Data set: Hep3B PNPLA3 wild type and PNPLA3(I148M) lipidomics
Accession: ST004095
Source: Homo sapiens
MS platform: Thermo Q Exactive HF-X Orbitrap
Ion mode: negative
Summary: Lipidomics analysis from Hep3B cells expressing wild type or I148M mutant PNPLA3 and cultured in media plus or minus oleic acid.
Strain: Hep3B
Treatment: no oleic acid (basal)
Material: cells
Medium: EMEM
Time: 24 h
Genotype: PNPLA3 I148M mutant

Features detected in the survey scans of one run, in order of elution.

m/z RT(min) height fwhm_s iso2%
815.6040 16.04 2.3e5 51 -
945.6396 16.04 5.4e4 15 -
1239.5848 16.04 4.4e4 6 -
1165.5800 16.04 4.0e4 15 -
831.2221 16.04 3.6e4 14 -
1051.5988 16.04 3.6e4 5 -
883.6906 16.05 1.7e5 22 -
778.6167 16.05 1.5e5 4 -
710.6292 16.05 7.9e4 5 -
640.5895 16.05 7.6e4 8 -
1164.7539 16.05 5.4e4 31 -
841.6264 16.05 4.7e4 39 -
387.1024 16.05 3.9e4 30 -
744.5546 16.05 3.7e4 16 -
866.5894 16.08 1.1e5 27 -
821.6308 16.08 8.1e4 19 -
895.6635 16.08 5.3e4 21 -
757.6472 16.08 4.7e4 20 -
861.5950 16.08 3.8e4 23 -
649.5136 16.10 1.3e5 72 -
407.1686 16.10 9.3e4 57 -
685.5060 16.10 8.3e4 33 -
831.7321 16.10 7.4e4 10 -
595.3253 16.10 5.7e4 15 -
934.5769 16.10 5.3e4 24 -
1076.8870 16.10 4.9e4 21 -
913.5929 16.10 3.9e4 4 -
243.1600 16.10 3.8e4 15 -
1030.6082 16.10 3.4e4 16 -
811.5811 16.11 1.1e5 41 -
760.6071 16.11 8.1e4 5 -
692.6195 16.11 7.6e4 6 -
654.5799 16.11 4.6e4 11 -
842.6313 16.11 3.7e4 30 -
723.6255 16.11 3.7e4 7 -
889.6180 16.11 3.6e4 16 -
311.2228 16.11 3.5e4 42 -
300.9201 16.11 3.4e4 16 -
584.5329 16.11 3.4e4 12 -
1337.8650 16.13 2.2e5 9 52
